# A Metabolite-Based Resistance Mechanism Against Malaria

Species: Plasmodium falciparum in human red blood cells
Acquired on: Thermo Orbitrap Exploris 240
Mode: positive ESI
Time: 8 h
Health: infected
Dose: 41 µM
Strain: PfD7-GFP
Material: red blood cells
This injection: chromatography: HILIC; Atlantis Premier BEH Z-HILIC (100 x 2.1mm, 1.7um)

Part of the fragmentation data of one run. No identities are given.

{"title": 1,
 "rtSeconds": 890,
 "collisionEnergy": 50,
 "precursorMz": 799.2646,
 "peaks": [[5733.2563, 100.00], [1054.6085, 74.61], [4015.1338, 74.27], [4569.6152, 67.82], [1244.1934, 57.62], [920.6799, 52.83], [955.1818, 49.54], [1481.2168, 49.37]]}

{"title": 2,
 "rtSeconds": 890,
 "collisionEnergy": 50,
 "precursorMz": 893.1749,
 "peaks": [[654.3588, 100.00], [716.2924, 80.71], [737.3972, 66.80]]}

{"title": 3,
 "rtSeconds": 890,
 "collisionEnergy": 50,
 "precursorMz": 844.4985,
 "peaks": [[578.3776, 100.00]]}

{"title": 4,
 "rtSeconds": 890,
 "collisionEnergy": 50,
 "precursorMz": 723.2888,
 "peaks": [[86.0962, 100.00], [84.0807, 95.95], [110.0717, 92.63], [129.1031, 55.76], [205.8339, 48.75], [420.3232, 47.53], [116.9012, 44.48], [80.0443, 42.43], [117.0198, 41.31], [521.4041, 38.23]]}

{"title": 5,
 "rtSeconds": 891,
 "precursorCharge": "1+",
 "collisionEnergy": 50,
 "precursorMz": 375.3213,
 "peaks": [[284.0601, 100.00], [106.9524, 91.65], [350.4129, 91.21], [334.1305, 87.40], [238.0264, 86.77], [309.3052, 84.91], [95.1061, 83.84], [247.1389, 82.81], [128.9826, 79.98], [139.9662, 78.86], [58.8899, 78.52], [274.0865, 78.03], [55.9217, 77.05], [300.3671, 76.90], [249.2122, 76.86], [276.7513, 76.71], [100.0564, 75.88], [88.1253, 75.05]]}

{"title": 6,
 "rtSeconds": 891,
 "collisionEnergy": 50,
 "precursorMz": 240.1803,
 "peaks": [[66.5315, 100.00], [141.9262, 91.11], [204.6876, 89.21], [91.7669, 84.03], [69.9762, 79.64]]}

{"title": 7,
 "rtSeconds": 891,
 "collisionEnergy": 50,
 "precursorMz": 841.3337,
 "peaks": [[767.4474, 100.00], [654.3554, 72.71], [836.7816, 49.80], [535.2514, 45.17], [499.2316, 35.45], [467.1842, 35.25], [700.3969, 34.33]]}

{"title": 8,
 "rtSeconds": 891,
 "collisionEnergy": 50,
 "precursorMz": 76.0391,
 "peaks": [[76.0395, 100.00]]}

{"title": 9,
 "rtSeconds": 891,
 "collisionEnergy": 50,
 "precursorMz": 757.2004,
 "peaks": [[724.6573, 100.00]]}

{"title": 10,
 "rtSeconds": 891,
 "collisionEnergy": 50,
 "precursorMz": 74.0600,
 "peaks": [[46.0651, 100.00], [74.0601, 7.51]]}

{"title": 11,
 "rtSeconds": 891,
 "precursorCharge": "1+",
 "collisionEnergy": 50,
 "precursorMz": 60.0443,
 "peaks": [[60.0443, 100.00], [43.0178, 34.81], [42.0337, 2.51], [54.6765, 1.05]]}

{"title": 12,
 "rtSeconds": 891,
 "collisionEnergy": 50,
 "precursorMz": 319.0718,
 "peaks": [[221.0964, 100.00], [112.0992, 54.44], [84.0806, 35.18], [284.2821, 27.12], [209.1103, 26.83], [152.9220, 26.27], [97.0760, 26.00]]}

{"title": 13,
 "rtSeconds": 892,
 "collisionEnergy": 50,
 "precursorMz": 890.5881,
 "peaks": [[654.3624, 100.00], [767.4440, 78.01], [553.3134, 58.78], [773.4265, 39.60], [866.5007, 38.87]]}

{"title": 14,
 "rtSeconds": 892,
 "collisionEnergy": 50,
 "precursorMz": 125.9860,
 "peaks": [[108.0446, 100.00], [84.9596, 49.98], [44.7739, 46.66], [110.6411, 41.36], [48.5460, 34.28], [56.3141, 29.93]]}

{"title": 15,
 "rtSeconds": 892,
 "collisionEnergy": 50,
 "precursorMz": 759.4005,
 "peaks": [[1988.9196, 100.00], [849.7208, 80.03]]}

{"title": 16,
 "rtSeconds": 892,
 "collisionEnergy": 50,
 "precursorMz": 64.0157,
 "peaks": [[56.7996, 100.00]]}

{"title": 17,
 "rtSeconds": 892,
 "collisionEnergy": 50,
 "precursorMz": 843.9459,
 "peaks": [[539.4358, 100.00], [674.8772, 89.82], [544.5817, 87.23], [401.7982, 86.25], [680.9560, 86.02], [621.3383, 84.98], [772.4103, 82.22], [778.9206, 81.13], [668.5358, 80.44], [404.1642, 79.63], [637.7427, 78.94], [736.8883, 76.99], [700.3698, 76.47]]}

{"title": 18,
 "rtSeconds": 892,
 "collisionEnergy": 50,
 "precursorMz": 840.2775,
 "peaks": [[718.1245, 100.00], [650.5768, 88.69], [512.7034, 84.94], [484.6581, 80.44], [622.6435, 79.26], [684.0774, 77.17], [427.3397, 76.58], [493.3253, 76.47], [452.1886, 75.88], [488.6406, 73.95], [640.4612, 73.31], [617.9124, 72.99], [401.6947, 72.29], [785.2574, 71.33], [504.5704, 69.83], [538.7718, 69.40], [468.3555, 68.92], [829.2003, 68.70]]}

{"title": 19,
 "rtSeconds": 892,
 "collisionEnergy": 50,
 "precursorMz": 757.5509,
 "peaks": [[757.3545, 100.00], [3722.5198, 79.15], [757.5092, 69.68]]}

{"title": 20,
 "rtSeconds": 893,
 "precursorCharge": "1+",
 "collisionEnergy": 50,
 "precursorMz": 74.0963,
 "peaks": [[74.0964, 100.00], [46.0651, 10.82]]}

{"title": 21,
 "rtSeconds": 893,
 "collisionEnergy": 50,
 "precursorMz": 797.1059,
 "peaks": [[654.3588, 100.00], [645.6592, 73.58], [767.4521, 73.05], [768.4153, 59.47]]}

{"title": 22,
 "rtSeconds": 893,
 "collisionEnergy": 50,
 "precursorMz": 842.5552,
 "peaks": [[110.0712, 100.00], [120.0810, 29.49], [129.1026, 25.93], [111.8697, 8.95]]}

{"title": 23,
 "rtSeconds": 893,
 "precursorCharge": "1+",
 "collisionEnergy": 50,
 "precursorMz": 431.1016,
 "peaks": [[228.4296, 100.00], [406.5814, 80.18], [282.1788, 78.66], [109.7198, 77.78], [61.6268, 75.98], [147.5672, 72.95], [86.3133, 68.41]]}

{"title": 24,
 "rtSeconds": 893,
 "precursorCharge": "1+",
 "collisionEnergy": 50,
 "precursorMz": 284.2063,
 "peaks": [[228.4242, 100.00], [167.6704, 80.47], [95.2256, 75.73]]}

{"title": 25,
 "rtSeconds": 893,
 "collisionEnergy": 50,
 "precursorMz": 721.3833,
 "peaks": [[84.0807, 100.00], [110.0715, 93.36], [86.0966, 92.97], [120.0809, 41.94], [129.1016, 38.77]]}

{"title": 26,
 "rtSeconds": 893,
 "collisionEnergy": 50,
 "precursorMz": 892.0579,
 "peaks": [[837.2271, 100.00], [774.7973, 77.59], [547.6900, 76.22], [698.9061, 75.20], [849.3481, 75.05], [489.2539, 70.90], [737.0052, 69.78], [421.5045, 67.33], [654.3663, 66.31], [716.3043, 65.77], [418.9856, 65.04], [521.3350, 64.31], [447.0001, 64.21], [765.7690, 64.11], [524.7825, 64.01], [601.1500, 62.89], [499.2576, 62.60], [463.0076, 52.98]]}

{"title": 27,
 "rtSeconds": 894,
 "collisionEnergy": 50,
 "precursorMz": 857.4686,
 "peaks": [[612.3279, 100.00]]}

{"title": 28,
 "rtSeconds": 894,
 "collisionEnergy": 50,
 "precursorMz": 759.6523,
 "peaks": [[444.1240, 100.00]]}

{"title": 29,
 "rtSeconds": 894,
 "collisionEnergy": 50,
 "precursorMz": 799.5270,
 "peaks": [[767.4448, 100.00]]}

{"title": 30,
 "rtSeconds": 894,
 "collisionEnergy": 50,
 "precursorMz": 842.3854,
 "peaks": [[563.2224, 100.00], [769.3334, 96.66], [549.6265, 91.08], [719.7950, 87.05]]}

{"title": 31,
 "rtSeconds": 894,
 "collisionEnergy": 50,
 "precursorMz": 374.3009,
 "peaks": [[356.2229, 100.00], [94.2637, 94.58], [62.1805, 85.89], [60.0782, 83.64], [61.0644, 80.91]]}

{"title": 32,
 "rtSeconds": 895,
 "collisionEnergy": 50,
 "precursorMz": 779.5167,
 "peaks": [[4988.7524, 100.00], [2642.6479, 86.91], [895.2070, 83.89]]}

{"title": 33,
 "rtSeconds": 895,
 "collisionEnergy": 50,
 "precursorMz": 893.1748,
 "peaks": [[767.4420, 100.00], [574.8561, 65.67], [480.2550, 56.45]]}

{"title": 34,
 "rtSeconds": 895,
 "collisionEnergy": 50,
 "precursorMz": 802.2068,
 "peaks": [[4936.7793, 100.00], [5424.7700, 87.11], [1215.3320, 68.16]]}

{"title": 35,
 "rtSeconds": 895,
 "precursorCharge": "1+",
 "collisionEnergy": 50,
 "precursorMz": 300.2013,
 "peaks": [[92.6312, 100.00], [155.3425, 88.38], [216.6512, 88.13], [147.4314, 81.79], [65.6207, 76.56]]}

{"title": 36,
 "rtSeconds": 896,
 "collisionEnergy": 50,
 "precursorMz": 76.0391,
 "peaks": [[76.0394, 100.00], [53.1463, 52.69], [40.4372, 51.27], [46.7806, 50.98], [47.1498, 49.49]]}

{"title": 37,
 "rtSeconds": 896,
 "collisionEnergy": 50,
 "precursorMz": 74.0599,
 "peaks": [[46.0651, 100.00], [74.0602, 8.48]]}

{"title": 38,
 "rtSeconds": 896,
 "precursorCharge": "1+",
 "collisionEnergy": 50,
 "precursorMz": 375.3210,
 "peaks": [[56.1021, 100.00], [293.6275, 96.34], [51.0629, 91.02], [55.0055, 90.58], [116.7347, 88.48], [62.8137, 86.91], [126.4382, 85.01], [54.2950, 79.20], [50.2809, 76.22]]}

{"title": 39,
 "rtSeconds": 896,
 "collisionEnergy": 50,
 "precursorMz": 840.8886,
 "peaks": [[767.4412, 100.00], [654.3657, 84.38], [712.9129, 59.46]]}

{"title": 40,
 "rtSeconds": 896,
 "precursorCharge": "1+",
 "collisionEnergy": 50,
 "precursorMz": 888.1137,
 "peaks": [[228.4235, 100.00], [110.0716, 84.33], [245.6264, 75.15], [94.3785, 75.00], [129.1029, 65.38], [549.9778, 61.96], [109.2684, 55.86]]}

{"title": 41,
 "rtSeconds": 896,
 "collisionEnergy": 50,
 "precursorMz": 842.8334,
 "peaks": [[503.5110, 100.00], [440.3599, 94.18]]}

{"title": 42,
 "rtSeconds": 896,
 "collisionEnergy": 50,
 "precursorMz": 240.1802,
 "peaks": [[165.0034, 100.00], [89.0035, 96.34], [109.0626, 91.60], [168.8851, 90.43], [51.0072, 87.70]]}

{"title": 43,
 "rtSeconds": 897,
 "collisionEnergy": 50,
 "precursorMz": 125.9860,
 "peaks": [[84.9596, 100.00], [108.0445, 68.85], [40.8301, 42.75], [60.8091, 34.91]]}

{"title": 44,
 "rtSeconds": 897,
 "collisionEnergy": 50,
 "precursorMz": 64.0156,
 "peaks": [[47.2012, 100.00], [44.0900, 97.90], [41.3602, 97.51], [58.2850, 96.78], [42.2301, 96.68], [56.0233, 94.19], [50.7941, 93.51], [47.3328, 90.14], [43.1399, 90.09], [56.2568, 89.70], [49.5503, 89.26], [47.9038, 89.06], [50.5811, 87.40], [50.1282, 86.87], [52.8232, 85.64], [57.3784, 84.86], [41.9171, 82.28], [57.9276, 80.47]]}

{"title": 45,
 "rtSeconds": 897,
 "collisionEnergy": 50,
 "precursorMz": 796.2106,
 "peaks": [[110.0716, 100.00], [84.0809, 64.65], [120.0807, 36.28], [234.9800, 33.57]]}

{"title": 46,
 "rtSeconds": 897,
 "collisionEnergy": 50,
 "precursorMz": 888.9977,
 "peaks": [[110.0715, 100.00], [136.8320, 45.14], [420.0859, 38.70], [449.9804, 35.96], [120.0810, 34.74], [472.7475, 34.74], [436.7580, 34.50]]}

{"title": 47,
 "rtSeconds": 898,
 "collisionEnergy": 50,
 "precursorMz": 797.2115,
 "peaks": [[654.3500, 100.00], [553.3251, 64.06], [724.1703, 62.35]]}

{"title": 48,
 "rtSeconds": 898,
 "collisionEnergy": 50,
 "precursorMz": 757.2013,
 "peaks": [[2975.7927, 100.00], [2997.7229, 97.22]]}

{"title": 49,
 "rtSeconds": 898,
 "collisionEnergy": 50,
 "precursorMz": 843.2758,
 "peaks": [[767.4424, 100.00]]}

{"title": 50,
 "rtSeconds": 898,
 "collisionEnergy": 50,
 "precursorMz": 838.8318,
 "peaks": [[110.0715, 100.00], [376.0806, 85.11], [531.0552, 76.22], [531.1532, 74.95]]}

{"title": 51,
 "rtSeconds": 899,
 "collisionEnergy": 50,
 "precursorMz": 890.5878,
 "peaks": [[654.3638, 100.00], [767.4495, 63.53], [768.4377, 47.05], [772.4320, 41.33], [832.4708, 35.84], [637.3495, 34.59], [772.9180, 33.47], [767.0771, 32.69], [554.2932, 32.45], [467.1813, 29.37], [599.8554, 26.90]]}

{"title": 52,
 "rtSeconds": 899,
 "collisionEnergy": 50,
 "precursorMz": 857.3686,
 "peaks": [[491.1471, 100.00]]}

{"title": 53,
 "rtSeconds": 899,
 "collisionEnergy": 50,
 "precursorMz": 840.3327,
 "peaks": [[110.0712, 100.00], [129.1027, 23.77], [120.0809, 17.79], [272.0950, 17.31]]}

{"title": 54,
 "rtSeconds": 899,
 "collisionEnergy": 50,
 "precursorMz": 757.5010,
 "peaks": [[550.8440, 100.00]]}

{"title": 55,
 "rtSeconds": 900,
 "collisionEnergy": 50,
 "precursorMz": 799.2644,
 "peaks": [[754.5005, 100.00]]}

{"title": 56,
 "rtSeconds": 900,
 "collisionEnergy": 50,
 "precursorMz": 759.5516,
 "peaks": [[759.3546, 100.00], [1951.7791, 71.48]]}

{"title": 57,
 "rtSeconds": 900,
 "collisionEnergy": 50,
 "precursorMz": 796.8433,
 "peaks": [[578.9478, 100.00], [767.4498, 97.09], [467.1821, 91.57]]}

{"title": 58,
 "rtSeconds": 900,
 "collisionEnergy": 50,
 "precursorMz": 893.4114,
 "peaks": [[686.7224, 100.00], [847.4406, 76.56], [607.7407, 72.89]]}

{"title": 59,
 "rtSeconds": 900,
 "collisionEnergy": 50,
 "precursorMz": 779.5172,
 "peaks": [[479.5597, 100.00]]}

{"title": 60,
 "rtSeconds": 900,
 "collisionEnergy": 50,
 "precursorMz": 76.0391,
 "peaks": [[76.0395, 100.00], [67.8449, 44.46], [57.6339, 38.04]]}

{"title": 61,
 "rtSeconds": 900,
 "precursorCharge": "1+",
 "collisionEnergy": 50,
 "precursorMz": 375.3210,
 "peaks": [[304.1697, 100.00], [102.0387, 96.19], [94.0534, 92.87], [278.8161, 91.31], [230.7789, 83.98]]}

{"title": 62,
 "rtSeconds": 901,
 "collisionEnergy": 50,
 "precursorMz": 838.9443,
 "peaks": [[110.0715, 100.00], [282.0234, 51.81], [120.0812, 49.00], [114.1004, 47.56]]}

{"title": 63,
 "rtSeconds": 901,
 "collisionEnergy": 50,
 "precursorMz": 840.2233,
 "peaks": [[110.0714, 100.00], [136.0764, 31.67], [304.9726, 30.32], [489.3505, 28.83], [132.0559, 26.39]]}

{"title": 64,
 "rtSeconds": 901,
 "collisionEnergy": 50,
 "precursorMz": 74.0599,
 "peaks": [[46.0650, 100.00], [74.0602, 7.89]]}

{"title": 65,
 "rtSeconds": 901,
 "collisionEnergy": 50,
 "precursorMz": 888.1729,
 "peaks": [[110.0712, 100.00], [120.0806, 40.14], [339.4185, 37.08], [258.5710, 36.79]]}

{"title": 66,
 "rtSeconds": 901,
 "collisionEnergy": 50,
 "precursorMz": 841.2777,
 "peaks": [[767.4457, 100.00], [654.3594, 76.76], [553.3128, 41.06], [772.4108, 37.55], [593.3480, 36.30], [572.2772, 33.50], [773.4188, 33.23], [655.3678, 33.15], [656.3661, 31.74], [400.1610, 31.57], [500.2669, 28.98], [600.2993, 28.78]]}

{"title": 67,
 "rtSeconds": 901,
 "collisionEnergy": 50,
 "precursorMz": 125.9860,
 "peaks": [[108.0443, 100.00], [59.1647, 50.49], [84.9596, 47.09]]}

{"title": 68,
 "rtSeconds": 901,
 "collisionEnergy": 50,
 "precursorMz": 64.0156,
 "peaks": [[61.3098, 100.00], [53.7947, 88.67], [43.9939, 88.53], [54.6648, 87.30]]}

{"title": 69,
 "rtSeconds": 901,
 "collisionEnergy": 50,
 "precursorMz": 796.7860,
 "peaks": [[767.4531, 100.00], [450.5560, 71.78]]}

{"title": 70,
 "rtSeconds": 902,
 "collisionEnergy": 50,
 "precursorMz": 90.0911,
 "peaks": [[44.0494, 100.00], [72.0808, 38.87], [90.0914, 37.43]]}

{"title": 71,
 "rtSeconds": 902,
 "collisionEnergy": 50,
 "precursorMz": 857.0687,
 "peaks": [[687.3497, 100.00], [463.5623, 93.66], [556.3839, 78.93]]}

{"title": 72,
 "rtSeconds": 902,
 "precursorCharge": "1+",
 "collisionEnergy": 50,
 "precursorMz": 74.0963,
 "peaks": [[74.0964, 100.00], [46.0651, 10.82]]}

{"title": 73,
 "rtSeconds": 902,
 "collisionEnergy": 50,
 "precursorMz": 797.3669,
 "peaks": [[767.4510, 100.00]]}

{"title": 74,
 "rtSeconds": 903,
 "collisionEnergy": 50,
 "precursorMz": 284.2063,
 "peaks": [[95.0249, 100.00], [132.7914, 80.47], [54.7416, 79.98], [54.0177, 79.20], [151.9454, 74.66]]}
